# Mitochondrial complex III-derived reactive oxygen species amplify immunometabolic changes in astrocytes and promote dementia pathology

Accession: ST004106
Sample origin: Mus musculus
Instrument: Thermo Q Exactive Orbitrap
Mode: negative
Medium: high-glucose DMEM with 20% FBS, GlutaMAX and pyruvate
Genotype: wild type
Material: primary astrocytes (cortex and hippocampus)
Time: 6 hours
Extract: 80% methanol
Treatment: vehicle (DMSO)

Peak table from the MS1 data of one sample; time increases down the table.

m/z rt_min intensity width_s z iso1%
894.622 1.77 6.3e4 12 - -
762.504 1.77 5.9e4 13 - -
224.027 1.77 4.9e4 21 - -
772.527 1.77 4.6e4 13 1 76
850.596 1.77 4.4e4 10 - -
854.589 1.77 4.3e4 13 - -
802.559 1.77 3.3e4 10 - -
223.028 1.79 3.4e5 21 - -
864.575 1.79 3.1e5 11 1 46
240.058 1.79 2.2e5 18 1 11
838.559 1.79 2.1e5 13 1 53
314.077 1.79 1.9e5 13 - -
166.040 1.79 1.6e5 11 - -
748.528 1.79 1.4e5 13 1 48
297.047 1.79 1.2e5 17 - -
792.537 1.79 9.3e4 15 1 50
804.575 1.79 8.6e4 15 1 44
890.591 1.79 7.7e4 12 1 52
814.560 1.79 6.6e4 13 1 45
738.507 1.79 6.1e4 16 1 44
852.575 1.79 6.0e4 11 1 51
433.140 1.79 5.7e4 13 - -
826.558 1.79 5.0e4 12 1 60
447.063 1.79 4.9e4 12 - -
747.516 1.79 4.7e4 11 - -
786.529 1.79 4.7e4 17 - -
329.047 1.79 3.3e4 10 - -
826.595 1.79 3.2e4 12 - -
93.401 1.79 3.0e4 11 - -
816.575 1.81 3.7e5 13 1 45
788.548 1.81 1.8e5 18 1 46
315.075 1.81 1.6e5 12 - -
339.199 1.81 1.2e5 13 - -
766.538 1.81 1.1e5 11 1 48
388.155 1.81 1.1e5 15 - -
764.517 1.81 9.7e4 15 1 59
91.022 1.81 8.6e4 17 - -
373.045 1.81 6.6e4 15 - -
762.530 1.81 5.9e4 13 - -
437.290 1.81 5.5e4 13 - -
